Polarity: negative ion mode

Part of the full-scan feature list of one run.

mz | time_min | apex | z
895.078 | 1.50 | 8.0e1 | -
924.019 | 1.50 | 5.3e1 | -
438.043 | 1.51 | 2.5e3 | 1
929.017 | 1.51 | 3.2e2 | -
563.928 | 1.51 | 2.7e2 | 1
931.015 | 1.51 | 2.6e2 | 1
537.965 | 1.51 | 7.8e1 | -
1068.218 | 1.53 | 6.5e1 | -
493.960 | 1.53 | 6.2e1 | -
133.052 | 1.53 | 3.3e1 | -
1031.340 | 1.55 | 4.7e2 | 1
763.218 | 1.55 | 2.0e2 | 1
631.173 | 1.56 | 1.9e2 | -
1147.356 | 1.58 | 1.7e2 | 1
607.974 | 1.58 | 8.5e1 | -
128.035 | 1.58 | 4.1e1 | -
115.003 | 1.62 | 1.8e2 | -
690.887 | 1.62 | 7.5e1 | -
258.897 | 1.62 | 5.0e1 | -
400.949 | 1.62 | 4.9e1 | -
284.931 | 1.62 | 4.2e1 | -
256.897 | 1.62 | 3.5e1 | -
432.826 | 1.62 | 3.4e1 | -
402.947 | 1.63 | 3.0e2 | 1
515.950 | 1.63 | 1.7e2 | -
286.936 | 1.63 | 9.2e1 | -
260.898 | 1.63 | 6.2e1 | -
248.943 | 1.63 | 3.9e1 | -
445.946 | 1.65 | 7.5e1 | -
160.893 | 1.65 | 6.9e1 | -
692.879 | 1.65 | 5.0e1 | -
246.937 | 1.65 | 4.3e1 | -
161.894 | 1.65 | 4.3e1 | -
242.946 | 1.65 | 4.0e1 | -
422.030 | 1.75 | 4.4e1 | -
1147.349 | 1.77 | 8.0e1 | -
1157.223 | 1.77 | 3.3e1 | -
1031.342 | 1.79 | 1.1e3 | 1
1193.393 | 1.79 | 6.1e2 | 1
598.097 | 1.79 | 1.9e2 | 1
1678.547 | 1.79 | 1.4e2 | -
1175.237 | 1.79 | 5.9e1 | -
436.042 | 1.80 | 1.0e3 | 1
1355.450 | 1.80 | 9.8e2 | -
737.234 | 1.82 | 1.1e2 | -
1200.255 | 1.82 | 3.9e1 | -
763.218 | 1.84 | 2.4e3 | 1
937.160 | 1.84 | 1.7e2 | -
766.234 | 1.84 | 1.3e2 | -
889.088 | 1.84 | 5.5e1 | -
890.108 | 1.84 | 5.2e1 | -
631.176 | 1.85 | 5.2e2 | 1
117.018 | 1.85 | 3.1e2 | -
611.144 | 1.85 | 2.3e2 | 1
290.968 | 1.85 | 2.1e2 | -
513.149 | 1.87 | 6.8e2 | -
611.149 | 1.87 | 2.0e2 | 1
162.894 | 1.87 | 8.9e1 | -
687.090 | 1.87 | 6.5e1 | -
156.895 | 1.87 | 5.6e1 | -
158.894 | 1.87 | 3.8e1 | -
637.068 | 1.92 | 5.9e1 | -
832.219 | 1.92 | 3.8e1 | -
340.106 | 1.92 | 3.4e1 | -
645.191 | 1.94 | 1.8e3 | 1
515.164 | 1.94 | 2.3e2 | -
771.092 | 1.94 | 7.0e1 | -
895.259 | 1.94 | 4.8e1 | -
639.070 | 1.94 | 4.6e1 | -
1214.292 | 1.96 | 3.0e2 | -
1096.258 | 1.96 | 2.8e2 | -
451.065 | 1.97 | 1.5e3 | -
452.057 | 1.97 | 1.4e3 | 1
901.124 | 1.97 | 2.2e2 | -
505.982 | 1.97 | 1.4e2 | -
386.059 | 1.97 | 1.2e2 | -
575.943 | 1.97 | 1.0e2 | -
576.943 | 1.97 | 7.2e1 | -
649.217 | 1.97 | 5.1e1 | -
624.019 | 1.97 | 4.9e1 | -
647.207 | 1.99 | 6.5e2 | -
1007.277 | 1.99 | 9.3e1 | 1
775.073 | 1.99 | 4.8e1 | -
834.210 | 1.99 | 3.7e1 | -
130.087 | 2.01 | 6.7e1 | -
685.184 | 2.02 | 5.2e2 | 1
568.085 | 2.02 | 4.4e2 | 1
645.190 | 2.06 | 1.7e3 | 1
773.074 | 2.06 | 1.2e2 | 1
769.088 | 2.06 | 3.6e1 | -
777.234 | 2.13 | 1.9e2 | -
507.140 | 2.16 | 2.7e2 | -
135.045 | 2.19 | 8.9e1 | -
777.234 | 2.24 | 1.6e2 | -
536.115 | 2.28 | 2.1e2 | -
538.111 | 2.28 | 3.7e1 | -
508.102 | 2.30 | 1.0e2 | -
465.080 | 2.36 | 9.7e2 | -
566.001 | 2.36 | 1.2e2 | -
224.058 | 2.36 | 1.2e2 | -
585.956 | 2.36 | 3.4e1 | -
819.253 | 2.40 | 4.6e1 | -
1010.307 | 2.43 | 3.7e1 | -
158.892 | 2.45 | 3.4e1 | -
463.046 | 2.55 | 2.6e3 | -
479.043 | 2.55 | 1.5e3 | 1
477.029 | 2.55 | 1.2e3 | 1
465.050 | 2.55 | 5.4e2 | -
461.035 | 2.55 | 1.7e2 | -
493.026 | 2.55 | 1.0e2 | 1
507.042 | 2.55 | 9.9e1 | -
495.039 | 2.55 | 9.1e1 | -
338.090 | 2.55 | 8.3e1 | -
167.035 | 2.62 | 2.3e2 | -
160.892 | 2.62 | 5.1e1 | -
250.945 | 2.62 | 3.5e1 | -
164.896 | 2.64 | 4.8e1 | -
728.198 | 2.69 | 4.4e1 | -
604.976 | 2.82 | 1.9e2 | -
359.102 | 2.82 | 1.3e2 | -
479.092 | 2.84 | 1.7e3 | -
436.043 | 2.91 | 6.4e1 | -
783.115 | 2.91 | 5.1e1 | -
727.197 | 2.92 | 7.7e2 | -
248.937 | 2.92 | 5.4e1 | -
771.203 | 3.03 | 8.3e2 | -
306.079 | 3.03 | 2.4e2 | -
164.896 | 3.03 | 4.0e1 | -
158.894 | 3.04 | 3.8e1 | -
421.059 | 3.08 | 1.6e3 | -
423.056 | 3.08 | 3.4e2 | -
475.972 | 3.08 | 2.1e2 | -
898.034 | 3.08 | 1.2e2 | -
477.966 | 3.08 | 1.1e2 | -
436.045 | 3.09 | 4.3e2 | -
323.133 | 3.11 | 8.1e2 | -
451.018 | 3.11 | 1.1e2 | -
654.156 | 3.13 | 1.8e2 | -
203.082 | 3.16 | 1.2e2 | -
156.896 | 3.20 | 4.7e1 | -
784.158 | 3.20 | 4.6e1 | -
654.161 | 3.28 | 8.8e1 | -
1041.152 | 3.32 | 5.6e2 | 1
1007.212 | 3.32 | 1.3e2 | -
1036.140 | 3.32 | 8.7e1 | -
985.220 | 3.33 | 1.3e4 | -
572.070 | 3.33 | 3.0e3 | 1
494.784 | 3.33 | 1.2e3 | -
428.108 | 3.33 | 6.9e2 | -
493.515 | 3.33 | 5.8e2 | -
494.619 | 3.33 | 3.9e2 | -
615.999 | 3.33 | 2.1e2 | -
495.239 | 3.33 | 1.3e2 | -
495.689 | 3.33 | 1.0e2 | -
290.989 | 3.33 | 8.3e1 | -
492.102 | 3.35 | 1.1e5 | 1
940.175 | 3.35 | 5.2e3 | -
492.452 | 3.35 | 2.6e3 | -
895.122 | 3.35 | 7.3e2 | -
450.060 | 3.35 | 6.8e2 | -
815.168 | 3.35 | 6.6e2 | -
388.076 | 3.35 | 5.0e2 | -
1448.167 | 3.35 | 2.1e2 | -
897.119 | 3.35 | 1.9e2 | -
1024.169 | 3.35 | 1.2e2 | -
494.337 | 3.35 | 6.6e1 | -
496.601 | 3.35 | 6.1e1 | -
996.092 | 3.37 | 3.1e2 | -
998.097 | 3.37 | 1.9e2 | -
572.942 | 3.37 | 1.4e2 | -
645.996 | 3.37 | 7.8e1 | -
622.990 | 3.37 | 4.3e1 | -
451.056 | 3.38 | 2.3e2 | -
299.080 | 3.38 | 1.7e2 | -
596.024 | 3.38 | 6.8e1 | -
493.258 | 3.38 | 3.6e1 | -
771.201 | 3.43 | 1.8e2 | -
250.941 | 3.43 | 3.4e1 | -
160.893 | 3.45 | 5.8e1 | -
158.893 | 3.45 | 3.3e1 | -
191.034 | 3.50 | 3.0e2 | -
624.144 | 3.50 | 1.5e2 | -
755.208 | 3.54 | 3.0e4 | 1
756.210 | 3.54 | 1.1e4 | 1
857.138 | 3.54 | 8.1e2 | 1
883.093 | 3.54 | 4.6e2 | -
753.193 | 3.54 | 3.4e2 | 1
882.097 | 3.54 | 3.2e2 | -
1248.339 | 3.54 | 2.1e2 | -
855.137 | 3.54 | 2.0e2 | -
879.093 | 3.54 | 2.0e2 | -
850.135 | 3.54 | 1.9e2 | -
812.130 | 3.54 | 1.9e2 | -
901.100 | 3.54 | 1.8e2 | -
607.130 | 3.54 | 1.5e2 | -
959.052 | 3.54 | 8.7e1 | -
811.127 | 3.55 | 1.9e2 | -
609.147 | 3.57 | 1.6e3 | 1
325.094 | 3.57 | 5.5e2 | -
785.049 | 3.64 | 4.1e1 | -
161.893 | 3.64 | 4.0e1 | -
508.099 | 3.66 | 7.3e2 | -
156.895 | 3.66 | 5.4e1 | -
190.050 | 3.66 | 3.6e1 | -
1133.322 | 3.69 | 4.3e2 | 1
593.152 | 3.71 | 1.4e2 | -
903.105 | 3.71 | 3.7e1 | -
739.212 | 3.72 | 7.1e4 | 1
1480.439 | 3.72 | 2.3e4 | 1
1479.938 | 3.72 | 3.2e3 | -
739.871 | 3.72 | 3.0e3 | -
885.112 | 3.72 | 8.8e2 | 1
883.111 | 3.72 | 6.2e2 | 1
882.112 | 3.72 | 5.2e2 | -
887.123 | 3.72 | 4.2e2 | 1
775.197 | 3.72 | 4.0e2 | -
881.111 | 3.72 | 2.9e2 | -
839.144 | 3.72 | 2.7e2 | 1
857.158 | 3.72 | 2.4e2 | -
1537.364 | 3.72 | 1.8e2 | -
777.201 | 3.72 | 1.6e2 | -
867.098 | 3.72 | 1.5e2 | -
865.105 | 3.72 | 1.5e2 | -
861.101 | 3.72 | 9.9e1 | 1
889.141 | 3.72 | 8.7e1 | -
836.142 | 3.72 | 5.4e1 | -
841.144 | 3.74 | 1.1e3 | -
843.145 | 3.74 | 5.1e2 | 1
879.107 | 3.74 | 3.2e2 | -
795.139 | 3.74 | 2.4e2 | -
834.143 | 3.74 | 1.8e2 | -
857.148 | 3.74 | 1.5e2 | -
797.135 | 3.74 | 1.0e2 | -
943.064 | 3.74 | 9.3e1 | -
793.134 | 3.74 | 7.7e1 | -
989.065 | 3.74 | 5.1e1 | -
946.073 | 3.74 | 3.8e1 | -
422.059 | 3.77 | 1.1e3 | -
386.121 | 3.79 | 1.1e3 | -
769.222 | 3.79 | 7.6e2 | -
533.041 | 3.79 | 5.9e2 | -
223.061 | 3.79 | 2.6e2 | -
355.104 | 3.79 | 2.5e2 | -
526.036 | 3.79 | 1.5e2 | -
489.045 | 3.79 | 5.0e1 | -
968.045 | 3.79 | 3.9e1 | -
658.302 | 3.81 | 2.5e2 | 1
535.045 | 3.81 | 2.0e2 | -
468.152 | 3.83 | 1.1e2 | -
156.894 | 3.83 | 4.7e1 | -
593.155 | 3.84 | 9.8e2 | -
595.161 | 3.86 | 1.0e2 | -
756.221 | 3.88 | 7.2e1 | -
164.896 | 3.88 | 4.1e1 | -
477.065 | 3.89 | 1.7e2 | -
160.892 | 3.89 | 6.6e1 | -
389.126 | 3.91 | 2.0e2 | -
385.114 | 3.93 | 4.3e2 | -
609.149 | 3.96 | 3.1e4 | -
1219.310 | 3.96 | 2.8e4 | 1
609.750 | 3.96 | 1.1e3 | -
711.077 | 3.96 | 9.0e2 | -
1218.303 | 3.96 | 8.0e2 | -
607.133 | 3.96 | 7.4e2 | -
612.169 | 3.96 | 4.7e2 | -
713.077 | 3.96 | 4.6e2 | 1
755.047 | 3.96 | 3.3e2 | -
709.079 | 3.96 | 2.4e2 | -
752.045 | 3.96 | 2.2e2 | -
708.078 | 3.96 | 2.0e2 | -
610.730 | 3.96 | 1.9e2 | -
735.032 | 3.96 | 1.7e2 | -
757.047 | 3.96 | 1.5e2 | -
736.034 | 3.96 | 1.3e2 | -
707.118 | 3.96 | 1.3e2 | -
1102.265 | 3.96 | 5.6e1 | -
610.162 | 3.98 | 4.4e3 | -
431.196 | 3.98 | 1.0e2 | -
810.988 | 3.98 | 8.4e1 | -
815.001 | 3.98 | 7.6e1 | -
808.962 | 3.98 | 4.2e1 | -
307.086 | 4.00 | 4.3e2 | -
739.212 | 4.03 | 4.5e2 | 1
579.136 | 4.06 | 3.7e3 | 1
681.067 | 4.06 | 8.8e2 | 1
724.060 | 4.06 | 3.4e2 | -
727.068 | 4.06 | 3.4e2 | 1
752.032 | 4.06 | 2.8e2 | -
679.065 | 4.06 | 1.5e2 | 1
577.125 | 4.06 | 1.2e2 | -
782.989 | 4.06 | 9.9e1 | -
678.069 | 4.06 | 9.1e1 | -
641.147 | 4.06 | 7.7e1 | -
857.101 | 4.06 | 6.4e1 | -
727.249 | 4.06 | 5.8e1 | -
855.102 | 4.06 | 4.8e1 | -
832.997 | 4.06 | 4.6e1 | -
821.977 | 4.06 | 3.8e1 | -
625.145 | 4.08 | 2.0e4 | -
626.156 | 4.08 | 4.0e3 | 1
753.028 | 4.08 | 4.3e2 | -
623.128 | 4.08 | 3.8e2 | -
755.209 | 4.08 | 3.6e2 | 1
751.028 | 4.08 | 3.5e2 | -
750.030 | 4.08 | 2.8e2 | -
755.030 | 4.08 | 2.1e2 | -
720.064 | 4.08 | 1.8e2 | -
684.067 | 4.08 | 1.4e2 | -
780.990 | 4.08 | 6.7e1 | -
730.062 | 4.08 | 5.3e1 | -
826.972 | 4.08 | 4.7e1 | -
741.224 | 4.10 | 1.0e2 | -
156.894 | 4.13 | 4.4e1 | -
161.892 | 4.13 | 3.4e1 | -
785.221 | 4.15 | 1.7e2 | 1
156.896 | 4.15 | 4.9e1 | -
709.201 | 4.17 | 3.3e2 | -
739.214 | 4.18 | 1.8e2 | -
217.108 | 4.18 | 6.3e1 | -
159.894 | 4.20 | 6.0e1 | -
402.090 | 4.23 | 1.1e3 | -
996.259 | 4.23 | 5.8e2 | 1
743.082 | 4.23 | 2.1e2 | -
742.080 | 4.23 | 1.9e2 | -
593.153 | 4.25 | 4.1e4 | 1
593.746 | 4.25 | 1.6e3 | -
739.051 | 4.25 | 6.3e2 | 1
737.050 | 4.25 | 4.7e2 | 1
736.051 | 4.25 | 3.9e2 | -
733.052 | 4.25 | 3.3e2 | -
735.056 | 4.25 | 2.5e2 | -
1837.417 | 4.25 | 2.2e2 | 1
595.407 | 4.25 | 2.0e2 | 2
1214.271 | 4.25 | 1.8e2 | -
688.081 | 4.25 | 8.3e1 | -
1187.320 | 4.27 | 2.3e4 | 1
695.085 | 4.27 | 9.1e2 | 1
1244.247 | 4.27 | 2.9e2 | -
693.081 | 4.27 | 2.6e2 | -
692.080 | 4.27 | 2.1e2 | -
718.053 | 4.27 | 1.2e2 | -
699.080 | 4.27 | 1.1e2 | -
1278.221 | 4.27 | 3.6e1 | -
1781.491 | 4.29 | 2.4e3 | 1
721.043 | 4.29 | 2.8e2 | -
591.140 | 4.29 | 2.3e2 | -
445.077 | 4.29 | 2.1e2 | -
711.096 | 4.29 | 2.0e2 | -
1309.211 | 4.29 | 1.6e2 | -
1311.214 | 4.29 | 1.4e2 | -
717.050 | 4.29 | 1.2e2 | -
607.134 | 4.29 | 1.1e2 | 1
656.157 | 4.29 | 8.5e1 | -
1345.230 | 4.30 | 1.8e2 | -
1217.777 | 4.30 | 1.0e2 | -
623.164 | 4.32 | 3.3e4 | 1
1247.347 | 4.32 | 2.3e4 | -
1250.360 | 4.32 | 1.1e3 | -
771.094 | 4.32 | 8.8e2 | 1
769.064 | 4.32 | 5.5e2 | -
767.059 | 4.32 | 4.2e2 | -
766.060 | 4.32 | 3.7e2 | -
763.063 | 4.32 | 2.7e2 | -
725.097 | 4.32 | 2.1e2 | -
755.212 | 4.32 | 4.4e1 | -
739.215 | 4.34 | 3.8e2 | 1
611.168 | 4.35 | 2.0e3 | -
1233.327 | 4.35 | 2.0e3 | 1
755.046 | 4.35 | 7.3e2 | -
1222.327 | 4.35 | 6.4e2 | -
1203.317 | 4.35 | 5.2e2 | 1
754.046 | 4.35 | 4.5e2 | -
749.044 | 4.35 | 4.0e2 | 1
757.050 | 4.35 | 3.5e2 | 1
708.074 | 4.35 | 3.2e2 | -
737.039 | 4.35 | 2.1e2 | -
645.132 | 4.35 | 1.9e2 | -
735.043 | 4.35 | 1.6e2 | -
647.130 | 4.35 | 9.0e1 | -
1359.228 | 4.35 | 5.5e1 | -
609.146 | 4.37 | 3.7e4 | -
711.078 | 4.37 | 8.0e2 | -
665.073 | 4.37 | 4.5e2 | -
402.091 | 4.37 | 3.5e2 | -
713.077 | 4.37 | 3.4e2 | -
709.080 | 4.37 | 2.5e2 | 1
704.073 | 4.37 | 2.1e2 | -
667.073 | 4.37 | 2.0e2 | -
812.999 | 4.37 | 1.3e2 | -
733.039 | 4.37 | 8.6e1 | -
715.065 | 4.37 | 7.0e1 | -
669.075 | 4.37 | 6.6e1 | -
732.042 | 4.37 | 4.1e1 | -
610.158 | 4.39 | 2.4e3 | -
752.040 | 4.39 | 2.2e2 | -
816.013 | 4.39 | 4.1e1 | -
769.223 | 4.40 | 3.6e2 | 1
593.152 | 4.42 | 3.2e3 | 1
741.082 | 4.42 | 2.5e2 | -
739.208 | 4.42 | 2.3e2 | -
